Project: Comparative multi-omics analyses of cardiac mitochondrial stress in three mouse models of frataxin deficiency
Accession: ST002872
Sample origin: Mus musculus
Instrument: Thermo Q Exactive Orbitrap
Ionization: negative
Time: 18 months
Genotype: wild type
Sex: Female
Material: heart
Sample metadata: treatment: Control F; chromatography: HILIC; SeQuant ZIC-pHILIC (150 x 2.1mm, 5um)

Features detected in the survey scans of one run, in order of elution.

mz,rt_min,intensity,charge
514.284,2.97,3.6e4,-
175.097,2.97,3.1e4,-
213.113,2.97,2.7e4,-
232.082,2.97,2.4e4,-
186.113,2.97,2.1e4,-
160.025,2.97,1.9e4,-
207.012,2.99,8.0e4,-
122.072,2.99,7.8e4,-
369.228,2.99,4.0e4,-
228.160,2.99,2.7e4,-
343.212,2.99,1.9e4,-
152.001,2.99,1.7e4,-
194.082,3.01,1.5e4,-
232.065,3.03,7.5e4,-
116.043,3.03,1.8e4,-
179.014,3.03,1.7e4,-
346.055,3.03,1.6e4,-
125.900,3.06,2.9e4,-
205.072,3.06,1.7e4,-
124.007,3.08,1.2e5,-
112.981,3.08,1.9e4,-
254.013,3.10,6.0e4,-
181.009,3.10,3.8e4,-
184.938,3.10,2.1e4,-
173.056,3.10,1.7e4,-
212.056,3.10,1.7e4,-
296.082,3.10,1.6e4,-
180.038,3.10,1.5e4,-
219.977,3.10,1.5e4,-
207.066,3.10,1.5e4,-
356.103,3.12,4.0e4,-
183.077,3.12,1.8e4,-
222.937,3.12,1.6e4,-
130.042,3.14,5.0e4,-
125.900,3.14,3.0e4,-
112.989,3.14,2.3e4,-
114.990,3.14,2.1e4,-
119.039,3.14,1.5e4,-
197.963,3.16,3.9e4,-
132.982,3.16,2.4e4,-
113.989,3.19,1.1e5,-
109.000,3.19,3.9e4,-
257.969,3.19,3.8e4,-
112.981,3.19,3.7e4,-
112.982,3.21,3.5e4,-
166.993,3.21,1.8e4,-
151.008,3.21,1.6e4,-
219.175,3.23,2.0e4,-
109.009,3.25,1.7e4,-
269.212,3.25,1.6e4,-
337.040,3.27,4.3e4,-
182.082,3.27,2.0e4,-
120.045,3.27,1.6e4,-
201.906,3.27,1.6e4,-
220.082,3.29,4.8e4,-
221.025,3.29,1.6e4,-
159.041,3.29,1.6e4,-
124.007,3.34,1.1e5,-
130.042,3.34,5.4e4,-
338.033,3.34,2.7e4,-
128.030,3.34,1.5e4,-
210.054,3.36,4.9e4,-
131.054,3.36,2.3e4,-
303.037,3.36,1.9e4,-
143.021,3.36,1.9e4,-
235.046,3.36,1.5e4,-
170.028,3.38,1.7e4,-
212.051,3.38,1.7e4,-
166.062,3.38,1.5e4,-
136.051,3.40,1.7e4,-
166.026,3.42,1.5e4,-
110.044,3.44,1.7e4,-
118.904,3.46,2.6e4,-
160.025,3.46,1.5e4,-
181.062,3.49,5.3e4,-
174.077,3.49,2.4e4,-
164.994,3.49,2.1e4,-
134.897,3.49,1.7e4,-
176.981,3.49,1.5e4,-
176.093,3.51,5.0e4,-
235.102,3.51,3.3e4,-
91.004,3.51,1.7e4,-
149.989,3.53,9.1e4,-
109.001,3.53,4.3e4,-
116.907,3.53,2.4e4,-
197.082,3.53,2.0e4,-
217.035,3.53,1.6e4,-
109.000,3.55,4.0e4,-
149.989,3.57,7.8e4,-
279.057,3.57,4.2e4,-
116.080,3.57,2.7e4,-
177.055,3.57,1.7e4,-
183.041,3.57,1.6e4,-
150.004,3.57,1.5e4,-
113.027,3.59,1.7e4,-
96.987,3.59,1.5e4,-
208.065,3.61,8.9e4,-
177.047,3.61,2.7e4,-
193.050,3.61,2.6e4,-
174.023,3.61,2.2e4,-
132.868,3.61,2.0e4,-
242.086,3.61,1.7e4,-
151.021,3.61,1.5e4,-
128.040,3.61,1.5e4,-
277.059,3.64,1.3e5,-
301.104,3.64,9.4e4,1
304.078,3.64,6.8e4,-
138.028,3.64,3.2e4,-
125.900,3.64,2.9e4,-
179.056,3.64,2.0e4,-
269.212,3.64,1.6e4,-
119.039,3.64,1.5e4,-
108.974,3.66,1.9e4,-
214.072,3.66,1.5e4,-
241.083,3.68,1.3e5,-
287.088,3.68,2.1e4,-
195.933,3.68,1.6e4,-
117.075,3.68,1.5e4,-
150.948,3.70,2.0e4,-
149.989,3.72,8.5e4,-
136.015,3.72,2.1e4,-
122.036,3.74,1.6e4,-
98.949,3.77,8.3e4,-
149.977,3.77,2.5e4,-
183.926,3.77,2.1e4,-
202.014,3.77,1.7e4,-
179.071,3.77,1.6e4,-
100.946,3.79,4.1e4,-
130.060,3.81,1.7e4,-
169.834,3.83,1.7e4,-
395.089,3.83,1.6e4,-
174.019,3.83,1.5e4,-
146.908,3.85,2.1e4,-
203.046,3.85,1.6e4,-
115.023,3.88,2.0e4,-
156.049,3.88,1.6e4,-
301.056,3.88,1.5e4,-
92.928,3.90,5.9e4,-
130.042,3.90,5.3e4,-
222.077,3.90,1.5e4,-
163.061,3.90,1.5e4,-
211.072,3.92,4.5e4,-
119.025,3.92,2.5e4,-
236.093,3.92,2.4e4,-
100.012,3.92,1.7e4,-
83.014,3.92,1.7e4,-
136.051,3.92,1.7e4,-
229.035,3.92,1.5e4,-
195.066,3.94,1.5e4,-
220.101,3.96,2.2e4,-
132.057,3.96,1.5e4,-
129.030,3.98,1.3e5,-
112.987,3.98,4.7e4,-
248.079,3.98,2.1e4,-
150.044,3.98,2.0e4,-
206.082,4.01,2.4e4,-
150.004,4.01,1.7e4,-
201.906,4.01,1.6e4,-
303.037,4.01,1.6e4,-
112.055,4.01,1.5e4,-
154.034,4.01,1.5e4,-
109.000,4.03,4.1e4,-
202.108,4.03,2.7e4,-
151.008,4.03,1.6e4,-
121.944,4.05,9.1e4,-
152.883,4.05,1.5e4,-
234.158,4.09,1.8e4,-
160.061,4.09,1.6e4,-
160.025,4.09,1.6e4,-
213.044,4.11,4.9e4,-
204.924,4.11,1.7e4,-
195.030,4.11,1.5e4,-
130.042,4.14,5.3e4,-
179.071,4.14,1.5e4,-
199.072,4.16,2.0e4,-
91.004,4.16,1.5e4,-
149.988,4.20,7.2e4,-
193.062,4.20,1.9e4,-
200.173,4.20,1.6e4,-
136.048,4.22,1.9e4,-
187.061,4.25,2.7e4,-
232.046,4.25,1.7e4,-
195.077,4.25,1.6e4,-
130.042,4.27,5.0e4,-
264.109,4.27,2.9e4,-
109.009,4.27,1.8e4,-
167.071,4.27,1.6e4,-
112.987,4.29,5.1e4,-
99.028,4.29,1.6e4,-
187.134,4.29,1.5e4,-
109.008,4.31,3.7e4,-
177.048,4.31,2.6e4,-
235.102,4.33,2.0e4,-
197.082,4.33,1.6e4,-
231.087,4.33,1.5e4,-
195.933,4.35,2.4e4,-
113.027,4.35,1.5e4,-
121.041,4.38,4.8e4,-
174.077,4.38,3.4e4,-
157.033,4.38,1.8e4,-
